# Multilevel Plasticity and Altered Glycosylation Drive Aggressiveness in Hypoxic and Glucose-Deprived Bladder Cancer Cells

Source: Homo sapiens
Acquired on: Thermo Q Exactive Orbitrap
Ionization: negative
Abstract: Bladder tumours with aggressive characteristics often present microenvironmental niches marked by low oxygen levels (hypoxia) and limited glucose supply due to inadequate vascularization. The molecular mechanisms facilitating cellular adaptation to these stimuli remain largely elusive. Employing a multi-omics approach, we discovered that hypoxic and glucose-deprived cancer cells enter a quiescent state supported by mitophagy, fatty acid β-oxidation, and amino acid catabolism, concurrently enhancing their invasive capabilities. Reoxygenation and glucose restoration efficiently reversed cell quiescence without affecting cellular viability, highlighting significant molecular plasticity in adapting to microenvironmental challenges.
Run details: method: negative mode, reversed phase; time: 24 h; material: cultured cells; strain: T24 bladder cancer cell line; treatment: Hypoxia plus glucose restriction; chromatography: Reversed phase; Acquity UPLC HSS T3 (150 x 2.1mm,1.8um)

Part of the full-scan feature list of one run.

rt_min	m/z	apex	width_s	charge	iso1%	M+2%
0.30	482.812	7.0e4	33	-	-	-
0.30	150.989	5.9e4	18	-	-	-
0.30	186.864	5.5e4	32	-	-	-
0.35	343.823	1.5e5	39	-	-	-
0.35	191.929	1.1e5	39	-	-	-
0.35	318.799	5.2e4	5	-	-	-
0.37	498.786	1.3e5	39	-	-	-
0.39	223.912	3.3e5	40	-	-	-
0.39	188.853	6.3e4	25	-	-	-
0.39	454.820	6.3e4	34	-	-	-
0.39	296.865	6.2e4	39	-	-	-
0.39	424.819	6.1e4	20	-	-	-
0.39	185.878	6.0e4	33	-	-	-
0.39	435.821	5.8e4	13	-	-	-
0.39	271.888	5.0e4	25	-	-	-
0.41	234.856	2.0e5	40	-	-	-
0.41	219.863	1.6e5	40	-	-	-
0.41	151.904	7.7e4	13	-	-	-
0.41	242.908	7.0e4	37	-	-	-
0.41	182.967	5.5e4	17	-	-	-
0.41	376.815	5.5e4	17	-	-	-
0.41	257.920	5.3e4	13	-	-	-
0.44	229.964	6.6e4	9	-	-	-
0.44	137.909	4.6e4	14	-	-	-
0.46	194.905	3.4e5	40	-	-	-
0.46	120.898	5.4e4	16	-	-	-
0.46	464.823	4.7e4	11	-	-	-
0.48	316.872	6.3e4	31	-	-	-
0.50	181.917	1.7e5	40	-	-	-
0.50	165.040	7.2e4	15	-	-	-
0.50	469.799	6.2e4	33	-	-	-
0.50	397.857	6.1e4	16	-	-	-
0.50	338.833	5.5e4	11	-	-	-
0.50	247.885	5.5e4	20	-	-	-
0.50	161.884	5.3e4	11	-	-	-
0.52	168.949	3.0e5	36	-	-	-
0.52	370.839	9.2e4	36	-	-	-
0.52	166.891	6.5e4	33	-	-	-
0.54	234.917	1.0e5	37	-	-	-
0.54	456.755	7.1e4	26	-	-	-
0.54	174.964	7.1e4	9	-	-	-
0.54	379.822	6.7e4	22	-	-	-
0.54	242.917	6.2e4	26	-	-	-
0.54	233.880	5.3e4	18	-	-	-
0.57	326.853	5.7e4	21	-	-	-
0.59	178.916	3.4e5	42	1	23	-
0.59	230.883	2.2e5	40	-	-	-
0.59	314.819	1.7e5	39	-	-	-
0.59	151.896	1.1e5	40	-	-	-
0.59	168.931	7.4e4	20	-	-	-
0.59	174.964	7.2e4	7	-	-	-
0.59	318.799	6.2e4	7	-	-	-
0.59	148.967	5.9e4	15	-	-	-
0.61	140.985	3.3e5	41	-	-	-
0.61	311.834	2.1e5	40	-	-	-
0.61	136.932	6.5e4	33	-	-	-
0.61	207.941	6.3e4	22	-	-	-
0.63	293.905	2.5e5	17	-	-	-
0.63	338.890	2.0e5	5	-	-	-
0.63	310.895	1.2e5	8	-	-	-
0.63	97.011	1.2e5	41	-	-	-
0.63	311.871	9.1e4	5	-	-	-
0.63	392.835	7.4e4	8	-	-	-
0.63	418.896	7.2e4	8	-	-	-
0.66	192.959	5.8e5	4	-	-	-
0.66	130.983	5.6e5	8	-	-	-
0.66	209.949	5.6e5	4	-	-	-
0.66	136.872	4.9e5	5	-	-	-
0.66	213.888	4.7e5	42	-	-	-
0.66	272.960	4.6e5	5	-	-	-
0.66	164.934	4.6e5	7	-	-	-
0.66	134.875	4.1e5	5	-	-	-
0.66	304.909	3.6e5	7	1	28	-
0.66	114.988	3.3e5	7	-	-	-
0.66	256.894	2.9e5	40	-	-	-
0.66	180.862	2.7e5	5	-	-	-
0.66	292.898	2.4e5	5	-	-	-
0.66	321.900	2.3e5	5	-	-	-
0.66	150.946	2.2e5	7	-	-	-
0.66	265.878	2.1e5	37	-	-	-
0.66	236.969	2.1e5	5	-	-	-
0.66	354.892	2.0e5	5	-	-	-
0.66	208.961	1.9e5	7	-	-	-
0.66	154.932	1.8e5	5	-	-	-
0.66	265.852	1.8e5	40	-	-	-
0.66	303.913	1.6e5	21	-	-	-
0.66	210.941	1.4e5	4	-	-	-
0.66	325.890	1.3e5	5	-	-	-
0.66	294.880	1.3e5	5	-	-	-
0.66	320.902	1.1e5	20	-	-	-
0.66	267.875	7.3e4	7	-	-	-
0.66	244.885	6.6e4	25	-	-	-
0.66	152.035	6.5e4	9	-	-	-
0.66	247.839	5.3e4	12	-	-	-
0.68	155.026	2.4e5	46	-	-	-
0.68	198.923	1.7e5	7	-	-	-
0.68	146.024	4.7e4	7	-	-	-
0.70	145.098	5.7e5	5	-	-	-
0.70	247.924	3.7e5	7	-	-	-
0.70	131.082	3.2e5	6	-	-	-
